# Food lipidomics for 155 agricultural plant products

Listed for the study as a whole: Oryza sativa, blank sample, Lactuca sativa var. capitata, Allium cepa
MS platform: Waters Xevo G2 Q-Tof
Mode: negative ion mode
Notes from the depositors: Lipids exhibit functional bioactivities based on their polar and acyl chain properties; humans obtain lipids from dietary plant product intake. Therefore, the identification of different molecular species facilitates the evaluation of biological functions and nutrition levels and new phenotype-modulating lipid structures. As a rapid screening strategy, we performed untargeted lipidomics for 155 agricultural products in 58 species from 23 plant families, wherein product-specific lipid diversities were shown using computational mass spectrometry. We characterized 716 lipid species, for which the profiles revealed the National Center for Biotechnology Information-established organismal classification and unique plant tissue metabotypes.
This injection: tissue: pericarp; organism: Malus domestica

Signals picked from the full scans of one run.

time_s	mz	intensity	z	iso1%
661	137.035	1.2e2	-	-
661	156.888	9.9e1	-	-
661	320.717	5.0e2	-	-
662	133.012	2.8e2	-	-
662	142.885	2.3e2	-	-
662	199.804	3.5e2	-	-
662	123.053	2.8e2	-	-
662	106.038	1.3e2	-	-
662	219.953	1.0e2	-	-
663	219.845	1.6e2	-	-
663	115.007	1.3e2	-	-
663	197.805	2.2e2	-	-
663	147.027	1.5e2	-	-
663	322.718	2.6e2	-	-
664	344.187	4.1e2	-	-
664	133.015	3.7e2	-	-
664	199.808	1.4e2	-	-
665	134.037	3.3e2	-	-
665	195.809	2.6e2	-	-
665	136.047	1.2e2	-	-
665	133.038	1.1e2	-	-
665	133.011	4.4e2	-	-
665	101.935	3.2e2	-	-
665	130.992	1.9e2	-	-
665	219.841	1.8e2	-	-
666	148.051	1.3e2	-	-
666	142.879	5.5e2	-	-
666	318.720	1.9e2	-	-
666	116.031	1.0e2	-	-
666	322.715	3.8e2	-	-
666	123.056	1.7e2	-	-
667	142.885	1.7e2	-	-
667	123.051	1.0e2	-	-
667	109.042	4.0e2	-	-
667	158.890	3.4e2	-	-
667	130.037	2.3e2	-	-
667	257.816	1.2e2	-	-
667	324.712	2.5e2	-	-
667	189.860	1.3e2	-	-
668	106.038	2.6e2	-	-
668	219.846	2.5e2	-	-
668	695.463	1.5e2	-	-
668	124.052	1.7e2	-	-
668	146.882	1.4e2	-	-
668	127.051	1.2e2	-	-
668	144.924	9.8e1	-	-
668	319.225	1.4e2	-	-
668	110.035	1.3e2	-	-
669	169.878	1.0e2	-	-
669	177.865	1.2e2	-	-
669	144.882	3.2e2	-	-
669	243.898	1.3e2	-	-
670	195.813	2.4e2	-	-
670	148.050	1.7e2	-	-
670	318.727	1.2e2	-	-
670	167.877	9.8e1	-	-
670	921.869	1.9e2	-	-
670	199.806	1.8e2	-	-
670	219.848	3.1e2	-	-
671	146.872	1.8e2	-	-
671	102.934	1.1e2	-	-
671	344.187	1.4e2	-	-
672	320.708	2.6e2	-	-
672	226.898	2.0e2	-	-
672	243.961	2.0e2	-	-
672	133.015	4.1e2	-	-
672	182.837	1.8e2	-	-
672	136.053	1.1e2	-	-
673	197.804	4.0e2	-	-
673	222.843	1.7e2	-	-
673	324.711	2.4e2	-	-
673	144.921	2.5e2	-	-
673	123.058	2.2e2	-	-
673	180.837	6.0e2	-	-
673	319.218	2.8e2	-	-
674	142.880	2.3e2	-	-
674	318.715	1.1e2	-	-
674	322.719	3.8e2	-	-
674	159.976	2.0e2	-	-
675	695.463	2.4e2	-	-
675	146.881	2.3e2	-	-
675	204.934	1.8e2	-	-
675	130.036	1.2e2	-	-
675	162.890	1.1e2	-	-
675	119.948	1.1e2	-	-
675	125.035	1.0e2	-	-
675	133.011	2.8e2	-	-
676	109.040	5.6e2	-	-
676	110.039	2.7e2	-	-
676	136.051	1.6e2	-	-
677	322.710	2.9e2	-	-
677	106.036	2.4e2	-	-
677	671.462	2.0e2	-	-
677	147.029	1.4e2	-	-
677	226.899	1.2e2	-	-
677	107.022	1.5e2	-	-
678	197.808	3.0e2	-	-
678	319.227	2.5e2	-	-
678	195.810	3.0e2	-	-
678	146.964	4.2e2	-	-
678	130.991	1.2e2	-	-
679	320.714	4.0e2	-	-
679	195.807	3.6e2	-	-
679	123.056	2.1e2	-	-
679	133.015	4.5e2	-	-
680	144.023	3.3e2	-	-
681	115.004	4.4e2	-	-
681	187.938	2.6e2	-	-
681	137.038	1.3e2	-	-
681	221.839	2.2e2	-	-
681	318.727	1.9e2	-	-
681	107.027	2.5e2	-	-
681	221.845	1.6e2	-	-
682	182.832	1.0e2	-	-
682	124.047	1.4e2	-	-
683	320.714	4.1e2	-	-
683	227.945	1.5e2	-	-
683	197.809	2.0e2	-	-
683	157.929	1.2e2	-	-
684	695.467	2.6e2	-	-
684	121.043	1.9e2	-	-
684	245.949	1.6e2	-	-
684	322.715	3.5e2	-	-
684	669.460	2.6e2	-	-
684	130.044	1.0e2	-	-
685	133.012	4.1e2	-	-
685	324.720	3.2e2	-	-
685	320.718	3.2e2	-	-
685	125.037	9.8e1	-	-
685	300.204	2.1e2	-	-
685	136.052	1.8e2	-	-
686	263.890	1.6e2	-	-
686	156.894	1.6e2	-	-
686	139.007	9.7e1	-	-
686	187.943	2.1e2	-	-
686	107.026	1.6e2	-	-
686	134.892	1.3e2	-	-
687	146.964	2.5e2	-	-
687	300.208	2.5e2	-	-
688	219.841	4.2e2	-	-
688	344.194	9.7e1	-	-
688	107.025	2.1e2	-	-
688	195.813	1.8e2	-	-
688	101.931	1.4e2	-	-
688	157.932	2.5e2	-	-
688	146.879	1.4e2	-	-
688	197.806	3.3e2	-	-
688	257.821	2.1e2	-	-
688	182.835	1.2e2	-	-
689	142.883	2.7e2	-	-
689	159.975	2.6e2	-	-
689	318.715	2.1e2	-	-
689	147.058	1.1e2	-	-
689	187.950	1.1e2	-	-
689	137.006	1.1e2	-	-
690	324.713	2.3e2	-	-
690	300.205	3.1e2	-	-
690	201.963	2.6e2	-	-
690	137.012	1.2e2	-	-
690	319.227	2.1e2	-	-
691	231.927	2.0e2	-	-
691	139.007	1.7e2	-	-
691	695.470	1.7e2	-	-
691	119.947	1.2e2	-	-
691	195.810	3.0e2	-	-
691	255.821	1.6e2	-	-
691	142.876	1.1e2	-	-
692	142.886	2.6e2	-	-
692	134.038	1.5e2	-	-
692	157.931	1.4e2	-	-
692	133.015	4.7e2	-	-
693	147.029	4.1e2	-	-
693	320.716	3.1e2	-	-
693	322.721	4.5e2	-	-
694	107.027	1.5e2	-	-
694	174.858	1.0e2	-	-
694	123.059	2.6e2	-	-
694	695.460	2.3e2	-	-
694	226.902	1.4e2	-	-
695	181.939	2.1e2	-	-
696	106.040	3.5e2	-	-
696	197.809	3.1e2	-	-
696	299.201	5.2e2	-	-
696	187.946	2.0e2	-	-
696	282.921	1.4e2	-	-
696	136.893	1.4e2	-	-
697	157.933	1.3e2	-	-
697	182.840	2.0e2	-	-
697	100.937	5.8e2	-	-
697	146.966	5.2e2	-	-
698	133.016	6.1e2	-	-
698	147.031	1.4e2	-	-
698	243.899	1.3e2	-	-
698	159.974	9.8e1	-	-
699	219.847	3.6e2	-	-
699	187.943	2.4e2	-	-
699	156.980	1.6e2	-	-
699	324.724	2.0e2	-	-
699	300.215	1.9e2	-	-
700	134.034	2.1e2	-	-
